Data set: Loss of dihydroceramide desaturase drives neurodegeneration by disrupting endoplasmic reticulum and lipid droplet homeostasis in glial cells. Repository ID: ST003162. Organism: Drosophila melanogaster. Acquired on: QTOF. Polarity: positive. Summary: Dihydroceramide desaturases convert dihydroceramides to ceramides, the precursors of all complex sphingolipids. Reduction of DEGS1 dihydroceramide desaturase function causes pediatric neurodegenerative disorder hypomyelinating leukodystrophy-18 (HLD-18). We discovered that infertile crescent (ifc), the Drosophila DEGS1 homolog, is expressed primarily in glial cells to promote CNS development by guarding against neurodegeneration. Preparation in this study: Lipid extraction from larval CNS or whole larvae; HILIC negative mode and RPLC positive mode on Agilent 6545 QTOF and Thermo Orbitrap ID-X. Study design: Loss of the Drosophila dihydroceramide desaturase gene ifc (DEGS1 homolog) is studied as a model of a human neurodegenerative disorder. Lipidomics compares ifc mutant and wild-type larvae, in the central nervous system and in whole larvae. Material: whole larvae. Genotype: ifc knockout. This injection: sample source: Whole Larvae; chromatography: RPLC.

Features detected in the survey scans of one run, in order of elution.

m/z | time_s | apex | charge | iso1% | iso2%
227.175 | 97 | 9.7e3 | 1 | 18 | -
115.078 | 97 | 9.6e3 | - | - | -
444.166 | 97 | 6.6e3 | 1 | 26 | -
135.101 | 97 | 6.4e3 | - | - | -
245.136 | 97 | 5.6e3 | - | - | -
434.179 | 97 | 4.1e3 | 1 | 28 | -
204.066 | 97 | 4.1e3 | 1 | 20 | -
294.263 | 97 | 3.6e3 | - | - | -
265.129 | 97 | 2.8e3 | - | - | -
286.203 | 97 | 1.9e3 | - | - | -
328.296 | 97 | 1.5e3 | - | - | -
144.045 | 97 | 1.4e3 | - | - | -
210.170 | 98 | 9.1e3 | - | - | -
232.165 | 98 | 5.5e3 | - | - | -
191.128 | 98 | 4.8e3 | - | - | -
229.084 | 98 | 4.6e3 | - | - | -
131.069 | 98 | 3.2e3 | - | - | -
265.131 | 98 | 2.8e3 | - | - | -
679.416 | 98 | 2.7e3 | 1 | 50 | -
238.165 | 98 | 2.3e3 | - | - | -
345.132 | 98 | 2.1e3 | - | - | -
334.216 | 98 | 1.9e3 | - | - | -
303.178 | 98 | 1.6e3 | - | - | -
403.174 | 98 | 1.4e3 | - | - | -
209.201 | 98 | 1.4e3 | - | - | -
265.164 | 98 | 5.8e3 | - | - | -
239.116 | 98 | 2.6e3 | - | - | -
273.133 | 98 | 2.1e3 | - | - | -
109.101 | 98 | 1.8e3 | - | - | -
282.191 | 98 | 1.7e3 | - | - | -
290.269 | 98 | 1.5e3 | - | - | -
153.092 | 98 | 1.5e3 | - | - | -
288.217 | 99 | 6.2e3 | - | - | -
237.169 | 99 | 2.4e3 | - | - | -
268.175 | 99 | 1.8e3 | - | - | -
289.102 | 99 | 1.7e3 | - | - | -
101.095 | 99 | 1.4e3 | - | - | -
239.147 | 99 | 2.0e3 | - | - | -
332.242 | 100 | 3.7e3 | - | - | -
218.132 | 100 | 2.8e3 | - | - | -
